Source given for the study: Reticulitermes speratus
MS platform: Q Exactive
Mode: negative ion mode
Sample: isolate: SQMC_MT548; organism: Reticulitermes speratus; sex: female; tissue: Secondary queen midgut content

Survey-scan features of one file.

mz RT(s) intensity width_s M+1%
393.893 2160 1.6e4 58 -
694.523 2163 2.7e4 10 -
710.498 2163 2.3e4 10 -
294.953 2163 1.7e4 37 -
370.931 2163 1.5e4 71 -
254.926 2163 1.4e4 54 -
238.931 2163 1.3e4 85 -
226.966 2164 2.5e4 190 -
523.849 2164 1.5e4 33 -
291.883 2164 1.4e4 51 -
372.901 2169 3.1e4 289 -
516.817 2169 1.9e4 64 -
530.865 2169 1.9e4 87 -
468.823 2169 1.5e4 43 -
321.904 2171 1.8e4 50 -
396.890 2171 1.5e4 68 -
437.858 2172 1.3e4 35 -
248.900 2174 1.4e4 287 -
798.526 2176 3.8e4 10 41
814.500 2176 2.9e4 10 -
816.616 2176 1.8e4 12 -
598.496 2179 3.5e4 22 61
625.516 2179 2.3e4 20 -
555.797 2179 1.5e4 52 -
772.549 2179 1.5e4 28 -
844.605 2179 1.3e4 14 -
369.860 2179 1.3e4 69 -
578.788 2180 1.6e4 38 -
568.831 2180 1.4e4 45 -
468.895 2180 1.4e4 56 -
536.810 2180 1.3e4 41 -
427.856 2182 1.7e4 65 -
426.908 2182 1.7e4 139 -
316.875 2182 1.4e4 64 -
798.610 2184 2.2e4 8 -
407.825 2184 1.5e4 25 -
264.874 2184 1.4e4 77 -
322.886 2186 1.7e4 131 -
333.895 2186 1.5e4 71 -
253.960 2186 1.3e4 237 -
323.900 2190 2.9e4 182 -
440.887 2190 2.3e4 70 -
768.555 2190 1.7e4 31 -
407.861 2190 1.6e4 32 -
377.845 2190 1.5e4 64 -
435.894 2190 1.5e4 26 -
614.827 2190 1.4e4 45 -
480.851 2190 1.4e4 39 -
411.881 2190 1.4e4 26 -
438.918 2192 1.9e4 56 -
374.895 2192 1.6e4 18 -
270.891 2194 1.9e4 202 -
416.883 2196 3.6e4 67 -
429.117 2196 1.8e4 20 -
278.987 2196 1.7e4 29 -
243.947 2196 1.3e4 53 -
354.957 2196 1.3e4 58 -
702.544 2198 2.7e4 16 -
433.871 2198 2.4e4 87 -
612.547 2200 2.5e4 12 -
523.848 2200 1.3e4 22 -
563.127 2200 1.3e4 47 -
630.522 2202 2.5e4 10 -
818.532 2202 1.8e4 8 -
366.867 2202 1.5e4 41 -
399.854 2202 1.4e4 69 -
348.859 2204 1.6e4 39 -
309.857 2204 1.5e4 29 -
496.825 2204 1.5e4 62 -
241.946 2204 1.4e4 118 -
344.877 2206 2.6e4 36 -
1000.527 2208 3.5e4 12 85
884.571 2208 3.5e4 8 -
906.537 2208 2.8e4 10 -
1068.511 2208 2.7e4 6 -
890.564 2208 2.3e4 10 -
1030.548 2208 2.1e4 8 -
257.959 2208 1.3e4 37 -
876.632 2210 3.4e4 12 -
772.549 2210 1.8e4 33 -
858.620 2210 1.6e4 19 -
904.536 2210 1.5e4 12 -
1052.542 2210 1.5e4 10 -
346.994 2212 3.1e4 319 -
800.476 2212 1.6e4 11 -
856.500 2214 3.5e4 9 56
715.575 2214 3.3e4 17 -
824.517 2214 2.5e4 11 -
361.889 2214 2.5e4 31 -
286.970 2214 2.3e4 256 -
862.518 2216 2.3e4 11 -
871.472 2216 2.1e4 11 -
384.863 2216 1.7e4 24 -
432.819 2216 1.5e4 27 -
307.937 2216 1.5e4 37 -
820.547 2219 2.3e4 13 -
443.831 2219 1.3e4 79 -
286.865 2223 1.5e4 17 -
407.861 2223 1.5e4 10 -
469.780 2225 3.3e4 25 -
557.832 2225 3.2e4 10 -
547.153 2225 1.4e4 83 -
786.526 2229 2.5e4 28 -
602.509 2229 2.2e4 14 -
439.887 2229 1.9e4 54 -
614.827 2229 1.4e4 10 -
324.942 2231 2.3e4 22 -
523.848 2231 1.5e4 21 -
601.793 2231 1.5e4 49 -
370.931 2231 1.5e4 14 -
258.959 2231 1.3e4 73 -
754.573 2233 4.0e4 12 -
935.481 2233 3.8e4 11 -
892.485 2233 3.3e4 14 -
307.856 2233 3.2e4 28 -
254.976 2233 2.8e4 26 -
660.708 2233 2.2e4 53 -
820.484 2233 2.1e4 13 -
703.261 2233 1.8e4 49 -
393.893 2233 1.7e4 33 -
224.965 2233 1.6e4 10 -
521.213 2233 1.6e4 57 -
231.006 2233 1.5e4 28 -
309.856 2233 1.5e4 35 -
387.114 2233 1.4e4 75 -
958.473 2235 3.1e4 15 -
260.916 2235 2.4e4 57 -
964.490 2235 2.1e4 14 -
343.045 2235 1.8e4 37 -
407.825 2235 1.4e4 56 -
257.954 2237 2.5e4 55 -
377.937 2239 2.5e4 28 -
361.970 2239 1.8e4 27 -
239.128 2239 1.4e4 20 -
257.959 2239 1.3e4 16 -
846.622 2241 3.5e4 19 53
714.543 2241 2.4e4 29 -
612.556 2241 2.3e4 10 -
253.918 2241 1.7e4 10 -
261.851 2241 1.5e4 18 -
425.841 2243 2.2e4 54 -
858.622 2243 2.2e4 14 -
712.564 2243 2.0e4 10 -
496.157 2243 1.4e4 33 -
434.164 2243 1.3e4 22 -
496.825 2245 1.5e4 94 -
555.797 2245 1.4e4 77 -
504.802 2249 2.4e4 145 -
325.906 2249 2.4e4 127 -
732.554 2249 1.3e4 14 -
440.887 2251 2.7e4 118 -
740.559 2253 1.6e4 12 -
706.531 2253 1.4e4 12 -
539.823 2255 2.2e4 87 -
370.931 2255 1.6e4 156 -
546.840 2257 3.3e4 184 -
358.921 2259 2.1e4 221 -
270.900 2261 2.1e4 86 -
391.887 2261 1.8e4 99 -
233.946 2263 1.9e4 80 -
671.557 2263 1.4e4 14 -
592.835 2263 1.4e4 15 -
612.556 2265 2.9e4 18 53
644.538 2265 2.9e4 16 41
742.575 2265 1.6e4 10 -
599.528 2267 3.9e4 12 41
842.531 2267 2.3e4 10 -
826.557 2267 2.1e4 10 -
530.865 2267 2.0e4 197 -
333.894 2267 1.6e4 48 -
438.918 2267 1.6e4 170 -
433.871 2269 2.5e4 63 -
304.939 2269 1.6e4 27 -
474.836 2275 1.6e4 35 -
452.849 2276 1.4e4 65 -
695.547 2276 1.3e4 9 -
262.911 2276 1.3e4 63 -
468.895 2280 1.4e4 55 -
818.627 2282 3.4e4 18 -
316.948 2282 3.1e4 273 -
384.863 2282 1.8e4 18 -
630.801 2282 1.7e4 57 -
446.904 2282 1.6e4 43 -
484.870 2284 3.4e4 250 -
644.539 2284 3.4e4 11 33
396.889 2284 1.7e4 51 -
671.557 2284 1.4e4 8 -
302.943 2284 1.4e4 51 -
552.857 2284 1.4e4 102 -
540.822 2286 2.3e4 37 -
232.914 2286 1.8e4 115 -
286.865 2286 1.7e4 182 -
254.926 2286 1.4e4 76 -
456.862 2288 3.7e4 271 -
308.960 2288 1.9e4 225 -
601.794 2288 1.3e4 43 -
427.856 2290 1.7e4 50 -
264.883 2290 1.5e4 88 -
608.810 2290 1.4e4 53 -
458.858 2290 1.3e4 61 -
